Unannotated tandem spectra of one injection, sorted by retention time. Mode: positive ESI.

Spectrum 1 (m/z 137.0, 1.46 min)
intense, over 50%: m/z 107.0 116.0
moderate, 10 to 50%: m/z 90.5 98.0 99.5 107.5 108.5 109.0 116.5 125.0
faint, up to 10%: m/z 98.5 99.0 105.5 107.0 109.0 111.4 114.8 116.5 117.0 117.5 127.5 132.5

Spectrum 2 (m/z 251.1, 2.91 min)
intense, over 50%: m/z 251.1
moderate, 10 to 50%: m/z 189.3 233.1
faint, up to 10%: m/z 109.0 119.1 153.5 154.5 155.0 168.9 177.5 179.1 189.1 194.0 198.0 213.6 228.6 239.0 240.1 241.5 243.1 247.2 251.2

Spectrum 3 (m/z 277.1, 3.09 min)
intense, over 50%: m/z 277.1
moderate, 10 to 50%: m/z 49.3 175.2 177.1 187.1 193.1 205.1 207.1 209.1 211.0 225.0 233.2 234.1 235.6 238.1 240.1 254.6 261.1 275.1 275.2 277.1 277.2

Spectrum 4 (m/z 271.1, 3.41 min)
intense, over 50%: m/z 271.1
moderate, 10 to 50%: m/z 237.2
faint, up to 10%: m/z 101.5 103.2 111.1 117.0 123.1 183.1 189.6 195.1 195.1 199.1 200.6 204.6 204.9 205.5 206.6 207.1 213.1 223.1 225.1 263.8

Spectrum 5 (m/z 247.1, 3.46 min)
intense, over 50%: m/z 205.1 247.1
moderate, 10 to 50%: m/z 151.1 163.0 169.0 175.1 178.1 179.1 191.1 191.1 193.1 207.1 217.1 245.1 245.2 247.2
faint, up to 10%: m/z 83.5 170.0 189.1 200.1 204.1 209.1

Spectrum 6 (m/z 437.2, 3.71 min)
intense, over 50%: m/z 437.2
moderate, 10 to 50%: m/z 435.2 435.3 437.3
faint, up to 10%: m/z 63.6 128.1 168.0 182.1 252.6 258.2 300.9 301.1 301.2 301.2 329.0 357.2 360.2 368.3 381.1 405.1 434.3 437.3

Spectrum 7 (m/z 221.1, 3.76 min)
intense, over 50%: m/z 221.2
moderate, 10 to 50%: m/z 161.1 178.9
faint, up to 10%: m/z 108.1 121.1 133.1 135.1 136.1 149.1 151.1 163.0 173.1 179.1 181.9 182.1 187.1 189.1 191.1 196.4 198.0 199.0 219.1

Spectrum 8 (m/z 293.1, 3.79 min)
intense, over 50%: m/z 293.2
moderate, 10 to 50%: m/z 125.1 127.0 211.1 213.0 249.1 261.1 277.2 291.2 293.1 293.2 293.3
faint, up to 10%: m/z 104.1 173.0 216.1 217.1 221.6 237.1 256.1 273.2 274.1 286.9

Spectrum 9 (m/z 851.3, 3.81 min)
intense, over 50%: m/z 437.2 438.2
moderate, 10 to 50%: m/z 439.2
faint, up to 10%: m/z 191.2 241.1 268.1 294.2 298.1 308.8 321.1 345.2 369.7 397.3 416.9 424.9 437.0 453.2 595.1 678.5 765.8 774.8 777.8

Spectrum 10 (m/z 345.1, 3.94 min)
intense, over 50%: m/z 345.2
moderate, 10 to 50%: m/z 194.0 254.3 268.2 269.3 287.1 314.3 329.2 336.7 343.2 343.2 345.2
faint, up to 10%: m/z 71.0 136.1 175.2 210.1 231.1 244.6 249.1 294.2 307.2 329.2

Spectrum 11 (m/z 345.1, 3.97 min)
intense, over 50%: m/z 345.2
faint, up to 10%: m/z 143.7 149.1 150.1 151.1 168.1 173.1 204.1 209.1 214.0 218.1 221.1 222.2 250.6 267.1 275.1 293.1 297.2 329.2 343.1 343.2 343.2

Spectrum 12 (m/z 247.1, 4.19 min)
intense, over 50%: m/z 247.2
moderate, 10 to 50%: m/z 145.1 151.1 177.1 191.1 205.1 219.1 219.2 247.1
faint, up to 10%: m/z 50.6 93.3 100.0 103.1 123.9 165.1 172.6 179.1 187.0 206.9 226.1 226.9 245.1

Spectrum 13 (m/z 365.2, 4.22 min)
intense, over 50%: m/z 365.2
moderate, 10 to 50%: m/z 249.1 287.2 288.2
faint, up to 10%: m/z 101.0 103.0 134.1 153.0 158.1 178.1 191.2 204.4 226.9 244.0 247.2 283.1 287.2 304.4 363.2 363.3 365.1 365.4

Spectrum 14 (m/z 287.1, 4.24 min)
intense, over 50%: m/z 287.2
moderate, 10 to 50%: m/z 139.1 155.0 177.1 204.5 213.1 217.1 220.9 247.1 247.1 253.9 257.0 268.7 285.1 285.3 287.1 287.3
faint, up to 10%: m/z 106.1 149.1 165.1 169.1 173.1

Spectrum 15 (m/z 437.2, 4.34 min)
intense, over 50%: m/z 437.2
moderate, 10 to 50%: m/z 435.3
faint, up to 10%: m/z 135.1 139.1 142.7 157.1 159.0 167.1 191.1 232.9 253.1 255.1 265.1 280.9 284.2 308.1 309.2 341.2 363.3 373.9 391.2 434.2

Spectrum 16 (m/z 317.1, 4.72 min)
intense, over 50%: m/z 317.2
moderate, 10 to 50%: m/z 241.0 246.1 315.2 317.2
faint, up to 10%: m/z 115.9 135.1 144.6 163.0 207.1 210.7 237.1 243.1 247.0 253.2 253.4 274.2 278.1 299.9 315.1 315.2 315.2

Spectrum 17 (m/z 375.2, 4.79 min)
intense, over 50%: m/z 375.2
moderate, 10 to 50%: m/z 373.2
faint, up to 10%: m/z 198.9 218.1 231.1 238.1 242.0 266.2 275.1 279.2 287.1 289.2 294.4 296.2 307.1 328.9 333.1 335.1 336.2 341.2 375.1 375.1

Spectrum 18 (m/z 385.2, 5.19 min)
intense, over 50%: m/z 385.2
faint, up to 10%: m/z 140.1 152.1 169.6 187.1 217.1 275.2 282.5 284.9 292.0 300.6 301.0 306.1 307.1 308.1 309.1 322.1 329.2 353.2 383.2 383.3 385.2

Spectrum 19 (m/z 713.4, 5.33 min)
intense, over 50%: m/z 713.4
moderate, 10 to 50%: m/z 649.3
faint, up to 10%: m/z 74.5 237.2 245.1 258.9 271.0 289.2 312.0 356.9 377.2 407.2 450.3 517.0 552.8 574.9 587.9 598.9 616.2 633.0 680.8 698.3

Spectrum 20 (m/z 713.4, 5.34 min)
intense, over 50%: m/z 713.4
faint, up to 10%: m/z 121.0 159.0 195.1 346.2 407.2 413.3 431.2 437.1 438.2 443.2 456.0 563.7 570.1 585.7 633.7 635.2 644.8 657.9 665.8 666.9 713.6

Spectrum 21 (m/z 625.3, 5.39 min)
intense, over 50%: m/z 625.4
faint, up to 10%: m/z 78.4 108.1 171.1 177.1 226.9 229.6 243.3 277.2 289.2 301.2 302.2 345.2 346.3 357.2 424.9 441.1 502.8 513.3 553.3 607.1 625.3

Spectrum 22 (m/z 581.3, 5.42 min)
intense, over 50%: m/z 581.4
faint, up to 10%: m/z 62.7 101.1 137.1 143.1 247.1 288.1 289.2 290.2 316.9 332.7 350.9 437.2 445.2 451.2 534.9 543.2 556.2 558.7 569.5 579.3 581.0

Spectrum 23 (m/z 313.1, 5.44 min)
intense, over 50%: m/z 313.2
faint, up to 10%: m/z 97.1 113.1 119.1 134.1 161.1 178.1 207.1 214.9 217.1 249.9 257.2 271.0 271.2 273.0 275.2 285.1 286.8 299.1 309.0 311.3 313.2

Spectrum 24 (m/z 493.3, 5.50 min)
intense, over 50%: m/z 493.3
faint, up to 10%: m/z 111.0 117.2 133.1 156.1 159.0 171.1 188.5 230.1 231.1 285.1 289.0 298.9 313.2 325.5 331.6 398.2 423.2 424.9 491.2 491.2 493.5

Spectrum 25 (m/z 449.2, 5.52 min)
intense, over 50%: m/z 449.3
moderate, 10 to 50%: m/z 94.5 390.2
faint, up to 10%: m/z 98.0 111.1 171.1 175.1 186.1 187.1 215.0 235.0 259.5 339.3 345.0 354.9 358.2 381.2 390.9 391.9 396.2 409.5 417.2

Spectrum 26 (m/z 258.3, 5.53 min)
intense, over 50%: m/z 258.3
moderate, 10 to 50%: m/z 118.8 172.0 193.1 194.6 236.4 256.3 256.3
faint, up to 10%: m/z 59.0 81.2 123.1 141.2 167.9 174.1 202.0 209.1 214.9 219.0 227.1 246.0 256.1 256.2

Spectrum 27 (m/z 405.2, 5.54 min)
intense, over 50%: m/z 405.3
moderate, 10 to 50%: m/z 403.1 403.2
faint, up to 10%: m/z 120.6 133.1 157.1 163.0 233.1 235.8 237.0 272.1 308.2 309.0 314.1 324.2 361.2 363.2 370.3 378.4 403.0 405.1 405.2

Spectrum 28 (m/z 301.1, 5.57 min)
intense, over 50%: m/z 301.2
moderate, 10 to 50%: m/z 214.9 299.2 299.2 301.1
faint, up to 10%: m/z 110.0 125.0 135.0 153.0 188.1 211.2 220.9 221.1 239.9 243.0 253.7 271.5 273.1 280.4 280.9 281.2 299.1

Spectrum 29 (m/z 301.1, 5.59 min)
intense, over 50%: m/z 301.2
moderate, 10 to 50%: m/z 299.2
faint, up to 10%: m/z 125.1 151.1 155.1 163.1 169.1 186.1 205.0 221.0 243.2 247.2 259.3 259.9 274.6 277.1 277.4 279.1 281.4 299.1 299.2 301.4

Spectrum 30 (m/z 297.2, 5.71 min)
intense, over 50%: m/z 297.2
moderate, 10 to 50%: m/z 256.6 257.2 295.2 295.2
faint, up to 10%: m/z 144.3 159.0 162.0 168.9 195.0 209.2 211.0 211.1 214.9 217.2 232.9 235.0 241.0 258.3 259.3 262.0 295.3

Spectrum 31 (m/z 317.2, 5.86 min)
intense, over 50%: m/z 317.2
moderate, 10 to 50%: m/z 315.2
faint, up to 10%: m/z 77.0 131.1 137.1 183.1 198.0 204.1 219.1 230.4 232.9 235.1 243.2 251.0 270.9 273.2 275.0 275.1 285.9 289.5 307.2 317.2

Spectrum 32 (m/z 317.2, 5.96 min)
intense, over 50%: m/z 317.2
moderate, 10 to 50%: m/z 315.2
faint, up to 10%: m/z 60.9 70.8 80.9 147.1 148.2 149.1 150.1 183.1 190.1 201.1 206.6 217.1 219.1 239.1 251.8 252.8 254.0 296.7 296.7 317.2

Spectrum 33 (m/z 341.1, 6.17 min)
intense, over 50%: m/z 301.1
moderate, 10 to 50%: m/z 302.1 323.1
faint, up to 10%: m/z 91.1 151.8 156.1 157.1 177.0 180.5 192.1 210.8 211.0 222.3 229.0 230.2 236.1 251.0 265.2 279.1 299.2 339.2 341.2

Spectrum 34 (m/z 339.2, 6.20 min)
intense, over 50%: m/z 301.1
moderate, 10 to 50%: m/z 229.0 339.2
faint, up to 10%: m/z 111.6 145.0 147.1 199.2 201.1 210.7 223.0 242.1 251.1 259.0 267.1 279.1 286.1 288.0 294.6 295.8 324.1 331.7 337.2

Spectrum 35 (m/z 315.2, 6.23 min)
intense, over 50%: m/z 315.2
faint, up to 10%: m/z 70.6 89.0 121.0 124.1 158.9 177.4 235.1 236.2 237.0 253.2 254.6 259.0 260.1 274.1 280.9 295.2 297.2 307.1 313.2 313.2 315.1

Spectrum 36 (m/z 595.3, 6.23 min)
intense, over 50%: m/z 315.2 595.4
moderate, 10 to 50%: m/z 301.1 303.2 316.2 317.1 317.2
faint, up to 10%: m/z 82.6 134.1 138.4 146.2 175.1 216.4 274.9 315.1 318.1 361.1 372.3 402.6 443.8 453.2 524.3

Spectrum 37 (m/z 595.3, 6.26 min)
intense, over 50%: m/z 315.2 595.4
moderate, 10 to 50%: m/z 301.1 316.2 317.2
faint, up to 10%: m/z 91.0 149.5 162.4 302.1 303.2 313.2 315.6 317.1 330.1 331.1 386.8 411.2 412.9 460.9 491.1 509.3 553.0

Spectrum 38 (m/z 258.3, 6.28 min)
intense, over 50%: m/z 258.3
moderate, 10 to 50%: m/z 256.3
faint, up to 10%: m/z 90.3 117.2 124.1 157.1 159.1 163.1 188.0 188.1 192.9 196.1 197.0 201.3 212.6 215.2 224.1 235.6 239.1 244.0 247.9 258.2

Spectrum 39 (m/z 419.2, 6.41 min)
intense, over 50%: m/z 419.3
moderate, 10 to 50%: m/z 388.2 417.3 419.2
faint, up to 10%: m/z 97.0 127.0 151.1 156.4 169.1 176.1 178.1 216.1 257.2 283.1 300.9 329.8 339.1 350.3 351.9 353.3 393.5 404.2

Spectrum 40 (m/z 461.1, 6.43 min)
intense, over 50%: m/z 461.2
moderate, 10 to 50%: m/z 199.1 219.1 226.9 270.1 289.1 298.4 312.1 315.1 345.2 347.2 353.7 361.4 387.2 397.2 401.1 446.9 458.2 459.2 459.4 461.3 461.3

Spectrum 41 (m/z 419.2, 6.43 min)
intense, over 50%: m/z 419.3
moderate, 10 to 50%: m/z 417.3 419.2
faint, up to 10%: m/z 91.1 175.0 181.0 199.1 206.1 237.7 261.0 272.2 288.2 303.5 322.3 339.1 340.2 356.0 357.1 373.3 417.2 419.0 419.1

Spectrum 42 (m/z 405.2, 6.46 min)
intense, over 50%: m/z 405.2
moderate, 10 to 50%: m/z 105.1 223.1 249.1 263.1 327.2
faint, up to 10%: m/z 125.1 128.1 179.0 192.1 204.9 207.1 250.1 288.1 291.2 318.1 328.2 341.7 381.1 389.2 402.2 405.3

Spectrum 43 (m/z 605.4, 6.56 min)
intense, over 50%: m/z 315.2 605.4
moderate, 10 to 50%: m/z 316.2 347.2
faint, up to 10%: m/z 71.9 191.2 223.1 273.7 279.2 280.2 301.1 315.2 315.7 331.2 341.2 419.7 480.8 559.8 570.3 602.5 603.3 605.3

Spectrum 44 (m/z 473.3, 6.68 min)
intense, over 50%: m/z 473.3
moderate, 10 to 50%: m/z 226.9 279.2 359.2
faint, up to 10%: m/z 111.7 113.0 128.0 135.0 142.9 175.1 209.1 211.1 330.1 336.0 336.2 376.2 379.9 393.2 422.9 455.1 466.8 471.3

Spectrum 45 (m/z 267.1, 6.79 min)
intense, over 50%: m/z 116.5 144.6 149.3 160.4 174.9 191.0 233.2 242.9 267.2
moderate, 10 to 50%: m/z 209.1 229.2 265.2

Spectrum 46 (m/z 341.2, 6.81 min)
intense, over 50%: m/z 341.2
moderate, 10 to 50%: m/z 341.3
faint, up to 10%: m/z 95.1 100.1 136.1 139.0 144.0 168.8 185.0 207.1 215.6 229.1 239.4 250.6 256.6 257.2 261.7 277.6 299.2 302.0 310.2 341.2

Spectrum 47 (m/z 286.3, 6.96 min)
intense, over 50%: m/z 286.3
moderate, 10 to 50%: m/z 284.3
faint, up to 10%: m/z 85.8 108.6 129.0 155.0 187.2 188.1 199.0 201.4 213.2 215.2 220.9 240.9 241.1 257.2 266.2 268.3 269.3

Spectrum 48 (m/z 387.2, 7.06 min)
intense, over 50%: m/z 387.3
moderate, 10 to 50%: m/z 385.2 387.2
faint, up to 10%: m/z 163.1 213.7 234.1 266.8 267.2 275.6 286.3 297.9 308.1 309.3 317.2 330.1 330.3 341.1 355.2 359.1 384.2 384.2 385.3

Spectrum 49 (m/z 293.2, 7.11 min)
intense, over 50%: m/z 293.2
moderate, 10 to 50%: m/z 160.1 293.2
faint, up to 10%: m/z 109.4 123.1 123.1 131.7 140.1 149.1 159.0 159.1 166.1 171.0 201.1 225.1 231.2 247.1 249.2 259.6 291.2 291.2 293.1

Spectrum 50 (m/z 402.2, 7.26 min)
intense, over 50%: m/z 234.1
moderate, 10 to 50%: m/z 186.1 235.1 335.2 399.3 399.3 402.3
faint, up to 10%: m/z 182.5 191.1 223.1 271.7 282.2 321.2 325.2 327.2 338.1 338.2 339.2 367.2 370.2 399.2 402.2

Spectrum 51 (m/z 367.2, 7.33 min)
intense, over 50%: m/z 367.2
faint, up to 10%: m/z 120.7 142.0 163.1 172.1 231.2 239.1 242.1 248.0 253.1 257.1 276.0 298.2 324.2 325.2 327.5 328.6 336.1 339.2 346.3 359.5 367.3

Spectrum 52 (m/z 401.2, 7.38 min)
intense, over 50%: m/z 401.3
moderate, 10 to 50%: m/z 234.1 399.2
faint, up to 10%: m/z 121.1 122.1 131.1 181.3 191.1 195.1 209.7 228.9 234.1 235.1 275.1 283.3 288.9 293.5 301.1 366.1 371.3 372.3 399.3

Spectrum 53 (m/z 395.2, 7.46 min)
intense, over 50%: m/z 395.3
faint, up to 10%: m/z 117.1 121.1 135.1 137.3 167.1 169.1 186.1 187.2 231.1 257.1 276.2 280.9 284.2 294.2 299.6 322.1 338.2 340.5 341.0 351.2 369.8

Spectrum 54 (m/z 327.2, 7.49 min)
intense, over 50%: m/z 327.2
faint, up to 10%: m/z 109.1 155.1 162.1 173.1 183.1 217.1 227.1 231.8 255.2 265.2 267.2 273.1 282.9 285.2 285.3 287.3 294.2 325.0 325.2 327.3 327.4

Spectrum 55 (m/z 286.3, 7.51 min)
intense, over 50%: m/z 286.3
moderate, 10 to 50%: m/z 268.3 284.3
faint, up to 10%: m/z 87.0 98.1 143.1 173.1 175.0 175.1 220.5 222.9 255.6 263.5 273.2 284.3 284.4

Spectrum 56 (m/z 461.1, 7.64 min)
intense, over 50%: m/z 443.2 461.2
moderate, 10 to 50%: m/z 444.2
faint, up to 10%: m/z 98.0 140.1 257.9 284.8 301.2 323.2 332.4 336.1 356.1 373.2 386.3 444.3 445.2 446.2 447.2 458.3 459.2 459.3 461.3

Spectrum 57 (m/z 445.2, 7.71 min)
intense, over 50%: m/z 427.2
moderate, 10 to 50%: m/z 428.2 445.2
faint, up to 10%: m/z 239.4 251.2 367.2 429.2 443.2 443.3 445.3

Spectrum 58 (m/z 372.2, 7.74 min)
intense, over 50%: m/z 372.3
moderate, 10 to 50%: m/z 101.0 129.1 133.1 135.1 143.1 145.0 145.1 149.1 185.1 185.8 236.9 237.1 263.2 266.1 281.2 305.9 308.2 314.2 329.2 369.2 370.4

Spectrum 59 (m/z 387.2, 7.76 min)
intense, over 50%: m/z 299.2 387.3
moderate, 10 to 50%: m/z 217.1 258.2 300.2 367.3 385.2
faint, up to 10%: m/z 135.1 185.1 233.1 234.1 257.2 273.1 298.1 301.2 316.2 325.2 349.2 369.2 371.2 385.2 385.3

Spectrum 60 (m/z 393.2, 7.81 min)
intense, over 50%: m/z 393.2
faint, up to 10%: m/z 71.5 149.0 155.1 156.1 165.1 178.1 192.1 205.1 238.0 267.2 279.9 306.6 319.3 350.2 350.3 354.6 365.8 371.2 375.0 390.3 391.3

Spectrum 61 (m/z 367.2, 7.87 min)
intense, over 50%: m/z 327.2
moderate, 10 to 50%: m/z 328.2 367.2
faint, up to 10%: m/z 64.9 74.8 80.7 81.9 96.5 167.1 185.1 191.4 268.2 285.2 301.2 306.6 321.2 325.2 328.1 332.2 345.2 346.2 367.1

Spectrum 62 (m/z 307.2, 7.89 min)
intense, over 50%: m/z 307.2
moderate, 10 to 50%: m/z 259.2 305.2
faint, up to 10%: m/z 63.6 107.1 109.1 119.1 125.1 135.1 149.1 149.1 151.1 163.1 173.1 177.2 187.1 228.1 237.1 260.2 273.2 287.2 305.2

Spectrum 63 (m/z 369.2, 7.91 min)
intense, over 50%: m/z 369.2
moderate, 10 to 50%: m/z 327.2 367.2
faint, up to 10%: m/z 127.4 136.1 195.1 214.9 217.5 220.8 223.1 229.2 290.1 293.2 303.3 307.2 313.2 325.2 325.7 345.2 346.2 367.1 369.3

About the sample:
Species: Cyanobacteria
Acquired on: maXis
Preparation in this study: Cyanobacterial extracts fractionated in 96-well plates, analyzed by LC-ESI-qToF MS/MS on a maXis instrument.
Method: LC-ESI-qToF MS/MS, maXis
Project: Cyanobacteria
MassIVE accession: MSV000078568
